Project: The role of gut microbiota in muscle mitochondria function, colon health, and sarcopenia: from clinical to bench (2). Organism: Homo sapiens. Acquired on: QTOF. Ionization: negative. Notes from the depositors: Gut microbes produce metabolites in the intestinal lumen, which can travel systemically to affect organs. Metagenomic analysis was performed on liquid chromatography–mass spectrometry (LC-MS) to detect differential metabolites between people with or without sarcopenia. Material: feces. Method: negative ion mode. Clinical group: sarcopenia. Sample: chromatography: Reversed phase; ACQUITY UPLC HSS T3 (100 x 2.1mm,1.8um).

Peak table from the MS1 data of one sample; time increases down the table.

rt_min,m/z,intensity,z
5.11,505.217,4.2e2,-
5.11,513.292,3.5e2,-
5.12,439.969,5.1e2,-
5.13,443.256,9.3e2,-
5.13,473.947,8.6e2,-
5.13,475.945,8.5e2,-
5.13,437.972,7.9e2,-
5.13,351.082,6.9e2,-
5.13,193.816,4.9e2,-
5.13,463.207,4.4e2,-
5.13,487.236,7.0e2,-
5.13,427.101,6.4e2,-
5.13,484.207,6.3e2,-
5.13,429.166,3.7e2,-
5.14,390.057,3.6e2,-
5.15,304.077,9.6e2,-
5.15,243.160,4.6e2,-
5.16,164.836,1.4e3,-
5.16,201.834,9.6e2,-
5.16,201.802,8.5e2,-
5.16,405.263,5.3e2,-
5.17,447.204,1.2e3,-
5.17,299.095,4.1e2,-
5.17,211.946,3.8e2,-
5.18,179.841,4.9e2,-
5.18,160.810,4.0e2,-
5.18,655.296,4.6e2,-
5.18,210.950,3.4e2,-
5.18,245.895,3.4e2,-
5.18,254.948,3.2e2,-
5.18,157.086,2.7e2,-
5.19,220.846,5.1e2,-
5.19,491.284,4.4e2,-
5.20,224.062,6.3e2,-
5.20,493.298,3.9e2,-
5.20,467.946,3.3e2,-
5.21,143.865,1.3e3,-
5.21,393.194,9.3e2,-
5.21,119.947,4.1e2,-
5.22,431.208,4.4e2,-
5.22,194.956,4.2e2,-
5.22,127.870,2.8e2,-
5.23,581.277,1.3e3,1
5.23,297.983,5.7e2,-
5.24,253.827,3.4e2,-
5.24,583.256,3.2e2,-
5.25,168.030,7.9e2,-
5.25,213.113,7.4e2,-
5.25,429.194,6.4e2,-
5.25,290.136,6.3e2,-
5.25,629.259,5.6e2,-
5.25,595.255,4.4e2,-
5.26,431.182,7.9e2,-
5.26,217.850,5.2e2,-
5.26,543.262,4.7e2,-
5.27,179.108,6.9e2,-
5.27,641.273,3.5e2,-
5.27,605.296,9.3e2,1
5.27,178.087,4.7e2,-
5.27,443.256,4.2e2,-
5.27,223.098,3.7e2,-
5.27,335.160,3.4e2,-
5.27,318.153,3.2e2,-
5.27,520.909,2.9e2,-
5.27,321.144,2.5e2,-
5.28,134.098,1.3e3,-
5.28,257.166,1.1e3,-
5.28,355.142,1.0e3,-
5.28,357.141,4.5e2,-
5.28,605.330,4.1e2,-
5.28,398.156,4.0e2,-
5.28,301.155,3.6e2,-
5.29,382.161,1.1e3,-
5.29,194.082,5.9e2,-
5.29,366.167,5.3e2,-
5.29,173.013,3.0e2,-
5.29,446.193,2.9e2,-
5.30,221.082,6.4e2,-
5.30,241.144,4.1e2,-
5.30,307.071,3.7e2,-
5.31,413.163,3.3e2,-
5.31,981.014,2.6e2,-
5.32,178.834,7.4e2,-
5.32,215.129,3.2e2,-
5.33,421.258,7.9e2,-
5.33,268.954,3.5e2,-
5.33,567.299,3.2e2,-
5.34,307.050,1.2e3,-
5.34,311.898,1.2e3,-
5.34,174.121,6.6e2,-
5.34,269.009,6.5e2,-
5.34,209.016,4.4e2,-
5.34,293.932,3.1e2,-
5.34,103.977,3.0e2,-
5.35,321.111,1.4e3,-
5.35,207.020,1.1e3,-
5.35,310.024,1.1e3,-
5.35,397.096,7.1e2,-
5.35,291.936,6.8e2,-
5.35,312.999,5.3e2,-
5.35,369.912,5.3e2,-
5.35,105.072,4.7e2,-
5.35,655.297,3.2e2,-
5.35,276.127,3.2e2,-
5.36,309.901,1.2e3,-
5.36,453.239,1.2e3,-
5.36,176.837,8.3e2,-
5.36,545.311,5.4e2,-
5.36,124.076,5.2e2,-
5.36,283.004,4.9e2,-
5.36,313.896,4.0e2,-
5.36,232.063,3.9e2,-
5.36,301.154,3.6e2,-
5.36,335.160,3.5e2,-
5.36,363.942,3.0e2,-
5.37,643.288,6.4e2,-
5.37,341.144,5.6e2,-
5.37,411.184,3.2e2,-
5.37,705.280,3.1e2,-
5.37,670.306,8.5e2,1
5.37,672.319,3.6e2,-
5.37,583.293,2.8e2,-
5.38,223.840,8.0e2,-
5.38,492.295,6.1e2,-
5.38,653.282,3.4e2,-
5.38,645.294,3.0e2,-
5.39,222.831,5.3e2,-
5.39,409.069,4.2e2,-
5.39,299.979,3.4e2,-
5.41,305.149,4.0e2,-
5.41,281.248,3.7e2,-
5.41,170.885,3.1e2,-
5.42,343.212,2.7e2,-
5.42,407.279,1.0e3,-
5.42,423.992,9.5e2,-
5.42,425.990,5.6e2,-
5.43,210.949,4.2e2,-
5.43,257.172,2.8e2,-
5.45,253.827,3.6e2,-
5.46,253.064,7.5e2,-
5.46,268.953,3.2e2,-
5.47,515.267,1.1e3,-
5.47,181.123,3.7e2,-
5.48,225.113,1.2e3,-
5.48,351.135,5.2e2,-
5.49,378.155,9.3e2,-
5.49,405.263,8.1e2,-
5.49,605.297,3.6e2,-
5.50,637.285,4.7e2,-
5.51,747.190,9.8e2,1
5.51,321.181,8.3e2,-
5.51,321.146,3.2e2,-
5.51,259.152,2.8e2,-
5.52,358.069,1.0e3,-
5.52,409.068,7.3e2,-
5.52,384.176,5.5e2,-
5.52,545.276,5.5e2,-
5.52,670.305,5.3e2,-
5.52,501.951,5.2e2,-
5.52,413.164,3.5e2,-
5.52,253.108,9.1e2,-
5.52,341.162,6.2e2,-
5.52,259.182,5.9e2,-
5.52,319.165,3.2e2,-
5.53,409.182,3.4e2,-
5.53,499.917,3.2e2,-
5.53,653.282,3.1e2,-
5.54,480.212,5.0e2,-
5.54,166.866,3.6e2,-
5.54,158.847,2.9e2,-
5.55,393.181,1.2e3,1
5.55,482.228,8.2e2,-
5.55,458.192,6.1e2,-
5.55,672.321,4.5e2,-
5.55,315.129,4.1e2,-
5.55,418.078,3.6e2,-
5.55,289.155,3.4e2,-
5.55,673.313,3.1e2,-
5.55,261.170,3.1e2,-
5.56,431.173,7.2e2,-
5.56,299.055,5.7e2,-
5.56,639.301,4.9e2,-
5.56,645.301,4.2e2,-
5.57,609.327,1.1e3,1
5.57,497.347,5.0e2,-
5.57,173.013,3.7e2,-
5.57,456.176,2.9e2,-
5.57,353.233,7.6e2,-
5.57,243.030,7.4e2,-
5.57,635.305,7.4e2,-
5.57,195.933,7.3e2,-
5.57,245.895,3.7e2,-
5.58,633.290,7.1e2,-
5.58,536.212,6.3e2,-
5.58,222.831,5.0e2,-
5.58,125.874,3.5e2,-
5.59,313.109,5.2e2,-
5.59,257.171,3.3e2,-
5.59,179.841,3.1e2,-
5.60,238.077,3.2e2,-
5.61,306.138,7.0e2,-
5.61,634.294,3.8e2,-
5.62,655.296,5.2e2,-
5.62,557.288,3.9e2,-
5.62,158.847,3.8e2,-
5.62,172.994,4.3e2,-
5.62,217.850,4.1e2,-
5.62,138.020,3.1e2,-
5.63,170.997,1.2e3,-
5.63,520.908,2.8e2,-
5.64,407.938,8.6e2,-
5.64,367.967,6.0e2,-
5.64,327.217,4.8e2,-
5.64,486.199,4.5e2,-
5.64,259.097,3.7e2,-
5.65,279.078,1.1e3,-
5.65,257.082,9.2e2,-
5.65,303.124,9.1e2,-
5.65,242.095,9.0e2,-
5.65,369.963,4.9e2,-
5.65,121.029,4.1e2,-
5.65,281.077,3.7e2,-
5.66,119.050,9.3e2,-
5.66,402.079,7.6e2,-
5.66,351.082,6.8e2,-
5.66,135.045,5.3e2,-
5.66,450.925,5.2e2,-
5.66,122.037,4.9e2,-
5.66,333.072,4.6e2,-
5.66,448.928,4.4e2,-
5.66,194.956,3.7e2,-
5.66,119.037,3.6e2,-
5.67,127.113,9.1e2,-
5.67,466.264,5.4e2,-
5.67,232.059,3.1e2,-
5.67,110.984,3.0e2,-
5.67,543.261,2.7e2,-
5.68,466.098,1.2e3,-
5.68,253.827,2.8e2,-
5.69,397.212,3.2e2,-
5.70,323.163,5.7e2,-
5.70,605.295,3.8e2,-
5.70,254.948,3.1e2,-
5.71,327.086,6.6e2,-
5.71,391.247,5.3e2,-
5.71,489.235,3.2e2,-
5.71,259.146,3.2e2,-
5.71,303.134,3.1e2,-
5.72,258.819,4.5e2,-
5.72,471.201,6.4e2,-
5.73,490.262,5.4e2,-
5.73,220.095,4.1e2,-
5.73,431.210,3.7e2,-
5.73,253.064,3.2e2,-
5.74,364.940,8.4e2,-
5.74,366.937,7.1e2,-
5.74,218.079,6.8e2,-
5.74,116.051,4.3e2,-
5.74,179.841,3.8e2,-
5.75,470.274,6.2e2,-
5.75,198.907,5.6e2,-
5.75,183.139,5.2e2,-
5.75,160.110,4.6e2,-
5.75,445.254,4.4e2,-
5.75,203.094,3.7e2,-
5.75,637.284,3.3e2,-
5.76,443.256,1.2e3,-
5.76,657.312,1.0e3,1
5.76,529.281,7.8e2,-
5.76,313.112,6.2e2,-
5.76,286.103,3.4e2,-
5.76,177.845,4.3e2,-
5.76,514.257,3.3e2,-
5.77,315.132,5.0e2,-
5.77,166.866,3.3e2,-
5.77,239.129,3.0e2,-
5.77,653.283,2.8e2,-
5.78,129.092,1.2e3,-
5.78,405.263,3.7e2,-
5.78,78.959,2.8e2,-
5.78,281.247,2.8e2,-
5.79,288.127,1.1e3,-
5.79,276.127,5.4e2,-
5.79,119.947,4.2e2,-
5.79,216.880,3.7e2,-
5.80,192.958,8.9e2,-
5.80,351.067,4.8e2,-
5.80,125.874,3.8e2,-
5.80,243.160,3.7e2,-
5.80,363.941,3.2e2,-
5.80,520.908,2.3e2,-
5.81,635.305,4.6e2,-
5.81,637.320,4.2e2,-
5.81,603.281,3.6e2,-
5.81,194.956,3.0e2,-
5.81,639.299,2.9e2,-
5.82,553.318,4.9e2,-
5.83,395.242,4.7e2,-
5.83,257.130,3.8e2,-
5.84,423.975,7.1e2,-
5.84,429.194,5.7e2,-
5.84,685.270,4.9e2,-
5.84,461.947,4.5e2,-
5.84,110.984,3.1e2,-
5.85,443.255,1.4e3,-
5.85,459.951,1.3e3,-
5.85,421.977,1.2e3,-
5.85,470.275,6.3e2,-
5.85,395.081,4.0e2,-
5.85,445.253,3.7e2,-
5.85,253.123,3.3e2,-
5.85,641.272,2.9e2,-
5.86,238.078,4.0e2,-
5.87,405.263,7.2e2,-
5.87,371.188,5.9e2,-
5.87,511.362,4.8e2,-
5.87,253.064,3.2e2,-
5.88,480.212,8.5e2,-
5.88,392.228,5.1e2,-
5.88,255.158,3.1e2,-
5.88,981.016,3.0e2,-
5.88,173.118,2.8e2,-
5.89,393.193,5.7e2,-
5.89,365.208,4.7e2,-
5.90,607.310,1.2e3,1
5.90,493.148,4.4e2,-
5.90,401.086,3.6e2,-
5.90,643.284,2.9e2,-
5.91,329.066,1.1e3,-
5.91,203.832,5.5e2,-
5.91,565.282,1.3e3,1
5.91,222.831,4.7e2,-
5.91,411.183,4.5e2,-
5.91,633.254,4.3e2,-
5.91,303.134,4.1e2,-
5.91,217.850,3.5e2,-
5.92,477.331,6.0e2,-
5.92,243.160,4.0e2,-
5.92,641.272,3.5e2,-
5.93,567.297,1.1e3,1
5.93,330.236,4.8e2,-
5.93,257.174,4.1e2,-
5.93,194.956,3.7e2,-
5.94,668.290,4.3e2,-
5.94,183.139,2.9e2,-
5.95,253.826,3.0e2,-
5.96,513.287,9.5e2,1
5.96,241.793,3.6e2,-
5.96,188.137,7.4e2,-
5.96,401.201,3.4e2,-
5.96,179.841,3.0e2,-
5.97,255.158,3.9e2,-
5.97,313.995,2.9e2,-
5.98,427.178,7.2e2,-
5.98,603.280,3.5e2,-
5.99,350.163,1.2e3,-
5.99,158.846,3.4e2,-
6.00,166.865,4.1e2,-
6.01,257.082,9.5e2,-
6.01,269.136,3.4e2,-
6.01,528.269,3.2e2,-
6.02,385.168,5.7e2,-
6.03,315.128,4.6e2,-
6.04,653.286,2.9e2,-
6.04,281.247,2.8e2,-
6.04,253.827,2.8e2,-
6.05,251.126,8.7e2,-
6.05,356.006,6.9e2,-
6.05,389.986,5.0e2,-
6.05,167.144,4.6e2,-
6.05,331.247,3.3e2,-
6.06,239.092,1.3e3,-
6.06,354.009,9.4e2,-
6.06,407.279,7.4e2,-
6.06,391.982,4.7e2,-
6.06,501.320,4.1e2,-
6.06,448.305,5.4e2,-
6.06,330.086,5.0e2,-
6.06,354.228,3.9e2,-
6.07,517.939,9.1e2,-
6.07,457.221,4.9e2,-
6.07,520.216,4.4e2,-
6.07,153.868,3.0e2,-
6.08,481.236,7.3e2,-
6.08,327.050,5.0e2,-
6.08,459.237,3.9e2,-
6.08,420.093,3.5e2,-
6.09,519.936,9.7e2,-
6.09,405.263,6.1e2,-
6.09,489.237,3.7e2,-
6.10,468.258,3.8e2,-
6.10,275.186,2.4e2,-
6.11,158.847,3.4e2,-
6.11,257.082,9.3e2,-
6.11,311.998,5.0e2,-
6.11,320.153,3.1e2,-
6.12,145.864,2.8e2,-
6.13,540.273,8.8e2,-
6.13,397.168,7.3e2,-
6.13,603.270,5.8e2,-
